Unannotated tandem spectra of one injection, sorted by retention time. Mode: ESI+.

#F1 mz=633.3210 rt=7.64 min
strong (>30%): 408.099 409.015 441.027 601.033
medium (5-30%): 407.023 410.067 589.004 601.978 615.045 616.991

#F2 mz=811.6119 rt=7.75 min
strong (>30%): 425.052
medium (5-30%): 407.025 409.053 423.045 426.047 617.035 619.010 779.063 793.114 795.045

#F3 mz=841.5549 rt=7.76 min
strong (>30%): 423.039 424.043 649.035 809.061
medium (5-30%): 390.991 425.056 647.037 650.045 810.059 821.079

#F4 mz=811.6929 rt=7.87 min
strong (>30%): 423.046 424.040 425.048 617.007 619.056
medium (5-30%): 426.085 556.984 618.055 620.016 779.078

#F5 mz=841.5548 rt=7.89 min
strong (>30%): 423.020 424.018 809.057
medium (5-30%): 425.042 647.012 648.068 649.038 650.001 810.083
weak (<5%): 616.977

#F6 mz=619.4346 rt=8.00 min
strong (>30%): 235.087 247.126 366.030 408.043 427.054 601.069
medium (5-30%): 410.016 426.011 428.018 589.051

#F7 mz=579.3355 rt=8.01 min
strong (>30%): 385.035 387.044 561.046
medium (5-30%): 343.031 519.066 529.052 533.050 537.053 547.024 562.137

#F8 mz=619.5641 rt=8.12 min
strong (>30%): 235.113 247.088 425.024 426.070 427.066
medium (5-30%): 365.193 412.992 561.031 573.073 601.065

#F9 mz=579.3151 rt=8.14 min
strong (>30%): 385.055 387.060 519.071 529.062 547.051 561.053 562.040
medium (5-30%): 343.053 369.085 548.048

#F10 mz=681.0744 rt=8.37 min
strong (>30%): 295.113 425.054 489.152 663.168 679.377
medium (5-30%): 409.053 426.047 490.177 649.136 664.167

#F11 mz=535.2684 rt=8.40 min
strong (>30%): 503.035 517.028 518.060
medium (5-30%): 325.118 340.961 342.075 343.072 346.980 471.348 519.093

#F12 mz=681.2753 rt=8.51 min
strong (>30%): 295.108 489.156 663.152
medium (5-30%): 409.053 425.023 471.160 487.109 490.162 664.143 679.400

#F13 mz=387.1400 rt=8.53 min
strong (>30%): 195.020
medium (5-30%): 153.006 196.016 327.065 345.027 355.016 369.081
weak (<5%): 165.047 176.941 193.019

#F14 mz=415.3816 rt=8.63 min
strong (>30%): 119.077
medium (5-30%): 120.118 126.987 133.056 246.992 277.028 279.015 295.035 397.118 398.123

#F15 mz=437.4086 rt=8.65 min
strong (>30%): 303.068
medium (5-30%): 208.022 242.997 259.151 349.676 379.061 407.082 412.834 419.053 421.209

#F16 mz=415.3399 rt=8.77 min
strong (>30%): 119.111 397.112
medium (5-30%): 225.046 259.045 295.094 373.031 385.071 387.043 398.196 399.114

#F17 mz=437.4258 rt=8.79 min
strong (>30%): 196.031 209.022 229.078 251.140 303.030 364.108 383.147 393.129 407.663 419.131

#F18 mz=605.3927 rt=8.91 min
strong (>30%): 314.354 342.007 360.972 380.911 409.035 411.116 568.085 569.005 575.924
medium (5-30%): 589.109

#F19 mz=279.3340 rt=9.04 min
strong (>30%): 223.046
medium (5-30%): 175.083 187.116 231.147 263.271
weak (<5%): 173.114

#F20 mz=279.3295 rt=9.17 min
strong (>30%): 125.147 129.167 133.084 167.115 168.115 181.084 260.152 261.084 262.928
medium (5-30%): 177.989

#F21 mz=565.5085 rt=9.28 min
strong (>30%): 293.079 295.089 547.186 548.213
medium (5-30%): 222.979 372.163 522.074 523.037 534.052 549.011

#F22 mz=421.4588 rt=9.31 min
strong (>30%): 152.028 293.090 294.975 295.170 304.224 335.083 335.241 361.207 374.053 385.183

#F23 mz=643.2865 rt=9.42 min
strong (>30%): 410.021 411.019 451.122
medium (5-30%): 216.030 216.983 412.053 425.005 625.250 626.068 627.151

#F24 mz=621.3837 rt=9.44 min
strong (>30%): 407.043 425.058 426.028 427.059
medium (5-30%): 217.081 366.079 386.995 409.048 581.101 603.143

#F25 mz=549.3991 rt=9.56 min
strong (>30%): 295.134 433.167 531.225 533.235
medium (5-30%): 277.118 349.153 373.341 434.258 517.192 532.116

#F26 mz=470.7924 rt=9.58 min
strong (>30%): 217.056 275.122
medium (5-30%): 218.041 276.057 277.083 451.221 452.280 456.181 463.054
weak (<5%): 372.105

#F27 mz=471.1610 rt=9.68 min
strong (>30%): 217.048 277.100
medium (5-30%): 181.100 218.034 275.117
weak (<5%): 276.115 452.195 453.062 456.183 462.103

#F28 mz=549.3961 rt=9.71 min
strong (>30%): 295.073 343.177 393.114 433.166 531.253
medium (5-30%): 277.117 344.207 394.165 530.141 533.249

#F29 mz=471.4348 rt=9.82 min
strong (>30%): 217.016 277.138 455.212
medium (5-30%): 214.982 258.920 373.986 431.136 449.924 454.301 456.161

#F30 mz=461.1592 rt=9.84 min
strong (>30%): 255.124 305.114
medium (5-30%): 256.141 304.089 306.076 429.199 442.166 443.219
weak (<5%): 307.109 412.127

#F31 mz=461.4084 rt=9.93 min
strong (>30%): 255.107 305.108
medium (5-30%): 195.037 341.366 416.228 442.187 443.247 444.149 445.111 459.082

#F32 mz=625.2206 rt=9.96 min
strong (>30%): 349.094 419.194
medium (5-30%): 192.954 393.118 420.200 421.124 469.150 580.113 606.224 607.164

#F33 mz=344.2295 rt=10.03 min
strong (>30%): 102.139 120.102 240.199 301.334
medium (5-30%): 199.178 242.210 283.960 314.988 325.108 328.209

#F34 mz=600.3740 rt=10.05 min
strong (>30%): 552.299 582.482
medium (5-30%): 365.204 412.286 553.237 581.193 583.117 583.481 584.473 590.072

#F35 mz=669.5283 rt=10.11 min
strong (>30%): 270.285 271.202 331.108 419.253 435.185 463.124 557.188
medium (5-30%): 287.113 597.267 598.285

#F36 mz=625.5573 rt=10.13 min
strong (>30%): 287.066 375.143 419.161 513.208 553.204
medium (5-30%): 199.137 257.190 271.101 331.117 391.151

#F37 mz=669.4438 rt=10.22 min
strong (>30%): 271.218 391.144 419.208 440.200 463.170 469.109 513.144 645.858 649.490 651.634

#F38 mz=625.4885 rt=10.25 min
strong (>30%): 375.142 419.197 469.083 470.145 579.143 599.089 601.694 606.022 606.326 607.163

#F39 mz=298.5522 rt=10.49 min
strong (>30%): 123.022 158.198 220.022 223.928 243.116 254.210 279.240 280.178 284.084
medium (5-30%): 186.990

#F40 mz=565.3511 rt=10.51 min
strong (>30%): 293.101 295.132 445.211 505.218
medium (5-30%): 446.223 506.184
weak (<5%): 296.117 349.137 447.262 507.244

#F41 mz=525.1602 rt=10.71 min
strong (>30%): 152.032 293.088 407.146
medium (5-30%): 180.019 181.053 235.116 294.109 295.061 337.136 421.145

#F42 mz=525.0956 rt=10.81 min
strong (>30%): 152.009 293.094 337.085
medium (5-30%): 179.998 294.082 295.119 361.147 379.160 393.146 421.136

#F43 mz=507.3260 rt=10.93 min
strong (>30%): 299.112 381.122 421.142 429.271
medium (5-30%): 295.137 349.110 350.085 382.133 447.246 504.549

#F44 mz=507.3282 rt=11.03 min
strong (>30%): 429.272
medium (5-30%): 349.101 381.141 385.265 421.218
weak (<5%): 299.171 350.142 382.183 408.182

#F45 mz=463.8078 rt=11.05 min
strong (>30%): 337.132 368.205 385.247
medium (5-30%): 199.130 215.020 338.147 354.199 377.142 386.192 445.305

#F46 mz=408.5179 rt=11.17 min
strong (>30%): 178.024 376.190 377.168
medium (5-30%): 147.974 220.067 319.088 339.024 347.276 361.123 378.257

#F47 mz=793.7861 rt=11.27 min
strong (>30%): 675.435
medium (5-30%): 408.238 631.458 675.618 676.385
weak (<5%): 409.289 587.435 675.854 707.260 789.329

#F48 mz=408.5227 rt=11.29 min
strong (>30%): 133.113 178.033 239.111 363.258 376.186
medium (5-30%): 257.085 301.197 364.231 377.164 389.113

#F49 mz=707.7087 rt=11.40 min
strong (>30%): 587.337 588.372
medium (5-30%): 589.443
weak (<5%): 627.275

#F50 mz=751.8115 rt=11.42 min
strong (>30%): 631.385
medium (5-30%): 632.347 633.419 709.299 710.303 711.302
weak (<5%): 671.397

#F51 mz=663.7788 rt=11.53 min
strong (>30%): 543.343
medium (5-30%): 336.177 481.217 544.361 549.275 551.226 552.250 583.274 607.306
weak (<5%): 545.330

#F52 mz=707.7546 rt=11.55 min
strong (>30%): 587.355 588.364
medium (5-30%): 525.247 589.357
weak (<5%): 408.196 619.352 627.352 688.453

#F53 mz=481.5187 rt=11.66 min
strong (>30%): 152.030 181.083 283.138 293.066 294.034 295.062 393.113 407.126 421.127 465.306

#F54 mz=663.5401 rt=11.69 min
strong (>30%): 543.325
medium (5-30%): 336.217 544.338 549.220 551.230 607.281 619.438
weak (<5%): 449.183 481.130 583.276

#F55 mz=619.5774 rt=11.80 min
strong (>30%): 499.348 500.361
medium (5-30%): 411.209 421.264 437.262 519.299 539.258 575.246 586.171 600.160

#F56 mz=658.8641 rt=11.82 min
strong (>30%): 641.339
medium (5-30%): 459.237 460.239 553.384 577.335 642.333
weak (<5%): 245.026 271.112 639.095 640.734

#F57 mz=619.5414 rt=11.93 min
strong (>30%): 499.349
medium (5-30%): 424.251 437.164 500.359 539.352 602.121
weak (<5%): 561.353 600.259 601.333 603.041

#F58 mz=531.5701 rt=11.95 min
strong (>30%): 307.138 349.099 411.459
medium (5-30%): 431.095 451.231 473.279 481.180 487.236 493.278 512.341

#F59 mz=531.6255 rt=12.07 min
strong (>30%): 414.244 483.966 493.210 496.713 502.241 508.550 512.293 513.327 514.245 518.007

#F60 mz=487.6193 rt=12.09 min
strong (>30%): 305.122 407.256 408.397 445.211 464.271 468.385 469.323 470.306 471.342
medium (5-30%): 485.957

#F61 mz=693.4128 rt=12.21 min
strong (>30%): 691.425
medium (5-30%): 293.123 295.049 393.105 394.194 505.213 573.221
weak (<5%): 445.239 557.421 565.199

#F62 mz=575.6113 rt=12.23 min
strong (>30%): 292.991 368.397 393.121 397.150 455.329 456.258 533.021 538.542 557.374 559.157

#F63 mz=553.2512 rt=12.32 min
strong (>30%): 419.106 420.189
medium (5-30%): 287.165 295.074 410.144 419.232 425.191 453.172 534.131 535.089

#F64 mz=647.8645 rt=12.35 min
strong (>30%): 385.221 441.275 442.238 591.341 592.374
medium (5-30%): 235.027 291.090 329.154 347.155 601.305

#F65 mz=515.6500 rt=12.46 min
strong (>30%): 350.219 350.711
medium (5-30%): 351.238 415.253

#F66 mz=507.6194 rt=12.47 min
strong (>30%): 342.213 342.741 343.202
medium (5-30%): 313.263 343.778
weak (<5%): 427.084

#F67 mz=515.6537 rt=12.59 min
strong (>30%): 415.220 457.344 498.442
medium (5-30%): 350.222 354.125 416.261 451.114 452.262 458.330 468.219

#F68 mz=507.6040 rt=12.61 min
strong (>30%): 227.021 299.190 313.190 381.129 421.265 422.183 429.323 462.442 489.148 497.885

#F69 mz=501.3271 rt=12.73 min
strong (>30%): 305.191 401.227 421.210 429.441 454.278 476.897 482.391 484.350 485.246 485.371

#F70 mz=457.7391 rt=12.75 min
strong (>30%): 366.411
medium (5-30%): 212.207 247.232 367.417 379.259 397.348 399.273 400.177 411.365 441.284

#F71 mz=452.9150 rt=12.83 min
strong (>30%): 312.360
medium (5-30%): 172.193 184.205 310.353 313.364
weak (<5%): 314.334

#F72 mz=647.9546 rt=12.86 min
strong (>30%): 385.220 441.237 591.311
medium (5-30%): 291.028 329.106 347.143 386.202 442.253 535.263 592.304

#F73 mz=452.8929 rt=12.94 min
strong (>30%): 312.354
medium (5-30%): 244.215 309.137 313.352 411.185 413.169
weak (<5%): 184.221

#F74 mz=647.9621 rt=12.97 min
strong (>30%): 385.226 441.240 442.244 591.341
medium (5-30%): 234.990 291.086 347.120 527.381 592.323 611.379

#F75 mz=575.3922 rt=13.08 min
strong (>30%): 313.260 393.090 478.223 516.250 516.426 517.446 552.345 556.702 557.454 573.229

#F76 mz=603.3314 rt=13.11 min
strong (>30%): 386.979 527.415 545.252 561.280 583.247 584.209 585.491 586.243 593.725 601.291

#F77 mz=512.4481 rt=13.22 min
strong (>30%): 256.244 283.245
medium (5-30%): 228.230 257.236 284.249 311.274 493.286
weak (<5%): 285.231 312.291 494.330

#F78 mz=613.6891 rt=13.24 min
strong (>30%): 331.136 398.992
medium (5-30%): 283.961 305.152 332.147 400.012 401.059 525.375 569.411 595.219

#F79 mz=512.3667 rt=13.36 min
strong (>30%): 256.268 283.237 284.295
medium (5-30%): 228.152 257.284 289.116 311.277 312.259 493.148 495.255

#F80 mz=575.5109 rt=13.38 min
strong (>30%): 455.354 494.251 495.338 496.228
medium (5-30%): 313.233 393.100 492.148 497.158 529.275 559.294

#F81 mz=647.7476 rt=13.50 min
strong (>30%): 441.257 527.320 528.357 591.320
medium (5-30%): 291.091 329.129 385.193 442.188 567.359 592.352

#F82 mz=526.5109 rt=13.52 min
strong (>30%): 270.267 283.231
medium (5-30%): 271.329 284.243 288.295 297.274 327.146 447.268 480.326 509.358

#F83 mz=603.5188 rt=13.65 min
strong (>30%): 483.339
medium (5-30%): 484.340 523.313 524.359
weak (<5%): 485.352 499.352

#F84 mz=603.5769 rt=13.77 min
strong (>30%): 483.325 523.322
medium (5-30%): 295.238 321.245 484.402 524.337 559.019 561.121 562.264 568.331

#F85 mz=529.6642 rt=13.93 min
strong (>30%): 291.157 448.334 464.984 465.251 466.245 483.370 485.257 510.507 511.188 512.295

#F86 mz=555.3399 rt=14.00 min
strong (>30%): 270.210 283.267 298.329 311.298 327.165
medium (5-30%): 299.282 312.374 371.154 536.344 539.239

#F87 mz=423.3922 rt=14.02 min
strong (>30%): 195.092 264.044 267.085 322.328 376.306 377.238 405.320 406.354 407.060 407.354

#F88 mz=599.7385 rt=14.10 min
strong (>30%): 177.053 177.205 415.224 469.488 473.244 527.573 537.118 581.288 583.180 589.303

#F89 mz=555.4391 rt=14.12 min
strong (>30%): 270.305 283.220 298.193 311.308 327.043 520.609 539.323
medium (5-30%): 371.165 509.229 537.230

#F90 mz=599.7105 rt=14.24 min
strong (>30%): 283.142 371.149 374.011 389.173 415.180 509.334 554.406 555.391 580.345 583.220

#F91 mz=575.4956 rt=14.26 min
strong (>30%): 217.101 246.186 379.255 393.175 455.253 474.087 529.304 533.311 536.033 537.353

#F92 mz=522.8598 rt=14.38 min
strong (>30%): 270.320 298.365
medium (5-30%): 271.312 296.348 299.324
weak (<5%): 255.162 290.992 394.333 435.209 461.314

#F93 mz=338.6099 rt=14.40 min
strong (>30%): 303.273 321.237
medium (5-30%): 135.079 137.104 149.106 163.176 177.211 240.161 304.238 322.254

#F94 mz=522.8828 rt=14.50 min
strong (>30%): 283.177 298.299 299.296 307.056 478.224
medium (5-30%): 271.184 301.054 443.089 477.295 504.334

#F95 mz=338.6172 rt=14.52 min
strong (>30%): 303.210 321.265
medium (5-30%): 109.103 149.102 191.144 233.109 261.152 304.320 316.115 320.958

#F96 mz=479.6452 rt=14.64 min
strong (>30%): 197.072
medium (5-30%): 239.078 329.116 351.334 374.053 447.084 450.147 456.235 461.095 461.445

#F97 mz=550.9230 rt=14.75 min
strong (>30%): 298.346 535.380
medium (5-30%): 296.313 361.332 393.073 455.304 457.825 465.272 533.306 549.203

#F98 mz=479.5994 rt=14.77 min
strong (>30%): 177.104 239.105 283.168 321.929 337.178 429.179 461.357 462.230 463.378 467.335

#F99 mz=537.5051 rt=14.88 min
strong (>30%): 255.088
medium (5-30%): 197.080 213.037 256.203 491.410 492.272
weak (<5%): 476.434 506.834

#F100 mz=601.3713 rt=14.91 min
strong (>30%): 265.276 415.196 502.272 510.772 527.085 533.249 545.523 561.299 582.410 583.171

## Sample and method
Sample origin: Fungi
Instrument: amaZon X
Preparation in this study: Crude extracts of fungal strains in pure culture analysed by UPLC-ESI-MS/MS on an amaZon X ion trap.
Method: UPLC-ESI-MS/MS, amaZon X
Material: crude extract of pure fungal culture
Setting: root endosphere isolate
Title: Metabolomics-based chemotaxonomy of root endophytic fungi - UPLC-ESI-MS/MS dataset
